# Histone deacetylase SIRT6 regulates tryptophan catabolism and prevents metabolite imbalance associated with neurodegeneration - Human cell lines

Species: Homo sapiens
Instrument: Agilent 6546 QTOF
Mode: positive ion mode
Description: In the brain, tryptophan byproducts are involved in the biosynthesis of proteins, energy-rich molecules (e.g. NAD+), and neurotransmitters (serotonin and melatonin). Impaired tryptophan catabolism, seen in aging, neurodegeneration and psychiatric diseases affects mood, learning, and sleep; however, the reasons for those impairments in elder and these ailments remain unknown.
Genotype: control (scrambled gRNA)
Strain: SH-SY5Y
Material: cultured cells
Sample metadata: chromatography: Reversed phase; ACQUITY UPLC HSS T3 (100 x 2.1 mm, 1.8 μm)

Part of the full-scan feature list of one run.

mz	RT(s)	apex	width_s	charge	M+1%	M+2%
620.198	405	1.8e4	5	-	-	-
958.779	407	7.0e4	5	3	170	-
821.955	407	5.9e4	5	-	-	-
822.528	407	5.2e4	5	-	-	-
322.175	407	3.8e4	5	-	-	-
821.811	407	2.0e4	10	-	-	-
958.947	408	1.0e5	5	3	93	-
822.242	408	8.3e4	5	-	-	-
822.099	408	7.1e4	5	-	-	-
822.385	408	6.5e4	5	-	-	-
552.284	408	5.8e4	6	3	101	-
447.238	408	5.0e4	5	-	-	-
733.227	408	4.5e4	6	-	-	-
855.096	408	4.1e4	6	3	83	-
733.084	408	4.1e4	6	-	-	-
962.942	408	3.8e4	6	3	96	-
717.493	408	3.3e4	5	-	-	-
733.370	408	3.2e4	6	-	-	-
316.186	408	3.1e4	8	-	-	-
962.775	408	3.0e4	6	3	126	-
854.930	408	2.7e4	6	3	151	-
958.614	408	2.4e4	13	-	-	-
285.167	408	2.3e4	6	-	-	-
825.665	408	2.3e4	5	-	-	-
972.944	408	2.2e4	5	-	-	-
825.809	408	2.0e4	5	-	-	-
712.930	408	2.0e4	5	-	-	-
715.644	408	2.0e4	10	-	-	-
972.438	408	1.8e4	5	3	139	-
295.093	409	1.5e5	5	-	-	-
130.050	409	1.4e5	9	-	-	-
998.501	409	1.3e5	8	-	-	-
102.091	409	9.2e4	6	-	-	-
912.587	409	8.9e4	8	-	-	-
464.128	409	8.8e4	5	-	-	-
997.499	409	8.3e4	8	-	-	-
831.418	409	7.9e4	6	-	-	-
552.395	409	7.8e4	5	-	-	-
552.506	409	7.1e4	5	-	-	-
912.921	409	6.6e4	8	-	-	-
912.420	409	6.2e4	8	3	153	-
901.277	409	5.9e4	5	-	-	-
835.415	409	5.7e4	5	-	-	-
319.135	409	5.5e4	6	-	-	-
835.582	409	5.4e4	5	-	-	-
921.406	409	5.0e4	8	2	61	-
789.918	409	4.9e4	8	-	-	-
836.907	409	4.3e4	6	3	111	-
790.207	409	4.1e4	6	-	-	-
834.413	409	4.0e4	6	-	-	-
717.635	409	3.9e4	6	-	-	-
713.072	409	3.9e4	5	-	-	-
921.740	409	3.9e4	8	-	-	-
713.215	409	3.9e4	6	-	-	-
357.212	409	3.8e4	8	-	-	-
713.358	409	3.8e4	6	-	-	-
782.362	409	3.6e4	6	-	-	-
552.728	409	3.5e4	8	-	-	-
717.922	409	3.5e4	6	-	-	-
717.779	409	3.5e4	5	-	-	-
921.239	409	3.3e4	6	3	149	-
789.778	409	3.2e4	5	-	-	-
834.244	409	3.2e4	6	3	123	-
782.505	409	3.0e4	5	-	-	-
715.354	409	2.9e4	6	-	-	-
700.081	409	2.9e4	5	-	-	-
713.500	409	2.9e4	10	-	-	-
834.748	409	2.9e4	10	2	141	-
441.233	409	2.8e4	9	-	-	-
715.498	409	2.8e4	6	-	-	-
913.255	409	2.7e4	5	-	-	-
994.372	409	2.7e4	5	-	-	-
782.648	409	2.7e4	5	-	-	-
835.915	409	2.6e4	5	-	-	-
972.610	409	2.5e4	5	-	-	-
790.351	409	2.5e4	5	-	-	-
718.066	409	2.4e4	5	-	-	-
782.218	409	2.4e4	5	-	-	-
715.211	409	2.3e4	6	-	-	-
299.125	409	2.3e4	6	-	-	-
836.739	409	2.2e4	5	3	223	-
912.252	409	2.1e4	6	-	-	-
782.791	409	2.0e4	5	-	-	-
552.173	409	1.9e4	5	-	-	-
717.350	409	1.8e4	5	1	73	-
718.211	409	1.8e4	5	-	-	-
838.912	409	1.8e4	6	-	-	-
789.634	409	1.8e4	5	-	-	-
922.073	409	1.7e4	5	-	-	-
921.071	409	1.7e4	5	-	-	-
825.522	409	1.7e4	5	-	-	-
833.953	409	1.6e4	5	-	-	-
844.581	409	1.6e4	5	3	80	-
344.181	410	7.2e4	6	-	-	-
295.165	410	5.9e4	5	-	-	-
794.411	410	5.6e4	6	-	-	-
681.068	410	5.3e4	6	-	-	-
790.067	410	5.3e4	9	3	99	-
681.211	410	5.2e4	6	-	-	-
681.354	410	4.2e4	6	-	-	-
680.925	410	4.1e4	5	-	-	-
223.141	412	1.4e5	5	-	-	-
201.159	412	1.2e5	5	-	-	-
265.154	412	7.2e4	5	-	-	-
677.494	412	5.8e4	6	-	-	-
790.241	412	5.3e4	6	3	73	-
677.637	412	4.9e4	6	-	-	-
542.244	412	4.6e4	5	-	-	-
794.243	412	4.6e4	6	3	113	-
794.745	412	4.0e4	6	-	-	-
677.350	412	3.9e4	6	-	-	-
677.780	412	3.7e4	5	-	-	-
860.034	412	3.7e4	8	-	-	-
860.178	412	3.2e4	6	-	-	-
859.891	412	2.8e4	8	-	-	-
859.749	412	2.5e4	10	-	-	-
948.288	412	2.4e4	5	-	-	-
860.320	412	2.3e4	9	-	-	-
841.247	412	2.1e4	5	2	95	-
859.603	412	1.9e4	6	-	-	-
860.463	412	1.9e4	6	-	-	-
514.249	412	1.7e4	10	-	-	-
300.191	413	3.1e4	5	-	-	-
824.158	414	7.6e4	5	-	-	-
992.106	414	6.4e4	5	-	-	-
158.117	414	6.1e4	6	-	-	-
229.064	414	5.9e4	6	-	-	-
827.256	414	4.8e4	5	3	102	-
863.316	414	4.6e4	9	-	-	-
549.845	414	4.4e4	5	-	-	-
907.925	414	4.1e4	5	3	120	-
863.172	414	3.9e4	9	-	-	-
709.363	414	3.8e4	5	-	-	-
709.505	414	3.8e4	5	-	-	-
709.220	414	3.7e4	5	-	-	-
549.176	414	3.6e4	6	-	-	-
832.749	414	3.6e4	8	2	53	-
824.490	414	3.4e4	5	-	-	-
786.212	414	3.2e4	6	-	-	-
713.786	414	3.0e4	9	-	-	-
713.928	414	2.8e4	6	-	-	-
829.918	414	2.8e4	5	3	93	-
785.925	414	2.5e4	5	-	-	-
711.790	414	2.4e4	5	-	-	-
711.646	414	2.2e4	6	-	-	-
839.921	414	2.0e4	5	3	101	-
778.510	414	2.0e4	5	-	-	-
729.374	414	1.8e4	5	-	-	-
992.908	415	1.5e5	6	-	-	-
992.307	415	1.4e5	6	-	-	-
549.399	415	1.4e5	6	3	55	-
549.510	415	1.4e5	6	-	-	-
549.288	415	1.0e5	6	3	97	-
263.139	415	9.9e4	5	-	-	-
863.460	415	7.9e4	9	-	-	-
996.904	415	6.7e4	6	-	-	-
997.104	415	6.2e4	5	-	-	-
996.703	415	4.8e4	6	-	-	-
997.304	415	4.7e4	5	-	-	-
916.911	415	4.2e4	5	2	57	-
401.202	415	3.6e4	5	-	-	-
827.090	415	3.5e4	5	3	149	-
728.211	415	3.5e4	6	-	-	-
786.069	415	3.5e4	6	-	-	-
786.355	415	3.3e4	5	-	-	-
917.246	415	3.2e4	6	-	-	-
832.916	415	3.1e4	9	-	-	-
755.655	415	3.0e4	9	-	-	-
999.096	415	2.9e4	6	-	-	-
415.218	415	2.7e4	6	-	-	-
916.746	415	2.7e4	8	3	142	-
996.502	415	2.7e4	8	-	-	-
728.043	415	2.6e4	5	-	-	-
868.319	415	2.5e4	13	-	-	-
714.073	415	2.5e4	6	-	-	-
713.642	415	2.5e4	13	-	-	-
833.084	415	2.4e4	8	-	-	-
778.653	415	2.4e4	5	-	-	-
410.155	415	2.4e4	8	-	-	-
907.757	415	2.2e4	6	3	239	-
873.454	415	2.2e4	9	-	-	-
999.297	415	2.2e4	11	-	-	-
711.361	415	2.1e4	10	-	-	-
711.503	415	2.0e4	5	-	-	-
786.498	415	2.0e4	5	-	-	-
829.751	415	1.9e4	8	3	162	-
996.103	415	1.8e4	5	-	-	-
714.217	415	1.7e4	6	-	-	-
178.053	417	1.5e5	6	-	-	-
864.463	417	1.5e5	6	1	45	57
863.604	417	1.3e5	8	1	81	70
756.281	417	1.1e5	8	-	-	-
756.156	417	9.5e4	9	2	47	-
756.030	417	9.3e4	8	2	75	-
755.905	417	8.3e4	8	2	95	-
330.202	417	7.7e4	5	-	-	-
755.780	417	5.1e4	8	1	53	-
672.251	417	3.0e4	6	3	64	-
672.140	417	3.0e4	6	3	75	-
868.176	417	2.6e4	13	-	-	-
